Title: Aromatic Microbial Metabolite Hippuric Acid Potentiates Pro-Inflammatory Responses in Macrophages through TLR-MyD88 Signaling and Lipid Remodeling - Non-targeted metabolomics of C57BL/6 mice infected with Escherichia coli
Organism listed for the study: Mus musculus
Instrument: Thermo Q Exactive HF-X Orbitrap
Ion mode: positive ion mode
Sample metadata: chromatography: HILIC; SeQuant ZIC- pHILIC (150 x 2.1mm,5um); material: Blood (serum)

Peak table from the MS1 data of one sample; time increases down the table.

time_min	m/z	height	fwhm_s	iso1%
0.15	105.0699	1.6e5	5	-
0.21	105.0700	1.7e5	5	-
0.25	217.1075	5.2e6	6	-
0.25	118.0865	3.2e6	8	-
0.25	100.0396	1.1e5	71	-
0.31	61.0400	2.4e6	31	-
0.36	168.1235	5.4e6	5	-
0.36	244.2276	1.3e5	61	-
0.38	208.1913	1.1e5	67	-
0.44	118.0866	3.4e6	50	-
0.44	104.0729	1.7e5	14	-
0.46	217.1076	5.0e6	22	-
0.46	212.0903	3.3e5	28	-
0.51	141.1277	1.1e5	59	-
0.53	152.1285	4.6e6	26	-
0.57	105.0701	1.9e5	40	-
0.59	190.1079	3.5e6	19	-
0.67	190.1078	3.2e6	7	-
0.70	212.0898	3.4e5	23	-
0.72	104.0687	1.7e5	9	-
0.72	149.0202	1.1e5	50	-
0.72	135.0988	1.1e5	16	-
0.76	212.0906	3.3e5	13	-
0.80	217.1075	5.4e6	16	-
0.82	152.1284	4.4e6	9	-
0.82	149.1176	2.2e6	13	-
0.85	173.0812	1.6e6	13	-
0.87	141.1138	5.3e6	5	-
0.87	59.0607	1.3e6	10	-
0.95	190.1078	3.5e6	16	-
1.01	122.0814	1.9e6	18	-
1.01	212.1028	3.2e5	10	-
1.01	104.0728	1.7e5	5	-
1.03	105.0701	1.6e5	9	-
1.10	447.3473	1.1e5	18	-
1.14	212.0900	3.1e5	24	-
1.14	151.0280	1.1e5	9	-
1.18	212.0909	3.2e5	12	-
1.22	491.2930	3.0e5	7	-
1.22	323.5284	2.0e5	11	62
1.22	359.4832	1.9e5	6	-
1.23	475.2981	3.2e5	8	-
1.23	492.3245	1.8e5	6	-
1.23	484.7889	1.5e5	6	-
1.25	350.2074	2.6e6	8	40
1.25	290.1897	1.9e6	8	46
1.25	384.5827	7.5e5	6	61
1.25	328.2002	6.8e5	7	56
1.25	491.7967	5.8e5	7	62
1.25	263.0086	3.5e5	8	-
1.25	422.5930	2.6e5	7	86
1.25	288.9397	2.5e5	9	-
1.25	532.3173	2.0e5	7	-
1.25	473.7744	1.7e5	8	-
1.27	434.7809	1.6e6	8	52
1.27	332.1853	1.3e6	9	27
1.27	515.2908	1.1e6	8	27
1.27	343.1997	6.3e5	8	-
1.27	416.7586	3.7e5	7	51
1.27	279.1758	3.1e5	9	-
1.27	278.1748	3.0e5	8	-
1.27	288.6887	3.0e5	7	-
1.27	317.1517	2.7e5	7	-
1.27	365.2134	2.6e5	6	-
1.27	399.3475	1.6e5	6	-
1.27	388.3429	1.1e5	9	-
1.29	449.1499	5.8e5	7	-
1.29	316.2853	4.8e5	10	-
1.29	325.1770	3.7e5	8	-
1.29	384.2088	3.6e5	6	-
1.29	313.2743	2.0e5	5	-
1.29	114.0941	1.6e5	10	-
1.29	151.0759	1.4e5	8	-
1.29	104.0730	1.4e5	17	-
1.31	416.2287	3.0e6	8	21
1.31	299.2587	1.4e6	8	21
1.31	271.2273	7.9e5	8	-
1.31	281.2481	6.2e5	7	-
1.31	466.1765	5.5e5	8	-
1.31	585.3758	5.2e5	7	39
1.31	253.2167	4.6e5	7	-
1.31	295.2274	4.4e5	25	-
1.31	288.2539	3.2e5	6	-
1.31	253.2531	2.9e5	7	-
1.31	235.2061	2.5e5	7	-
1.31	330.2646	2.1e5	5	-
1.31	225.2218	2.0e5	7	-
1.31	285.2431	2.0e5	5	-
1.31	342.1920	2.0e5	5	-
1.31	277.2168	1.7e5	10	-
1.31	213.1491	1.3e5	6	-
1.33	275.1692	2.4e6	8	23
1.33	267.1961	3.4e5	20	-
1.35	275.5144	2.6e5	6	-
1.35	221.1906	2.6e5	7	-
1.35	412.7678	2.6e5	8	-
1.35	274.2382	2.5e5	6	-
1.35	211.2062	2.0e5	5	-
1.37	498.8047	2.9e6	7	47
1.37	363.1920	1.5e6	7	-
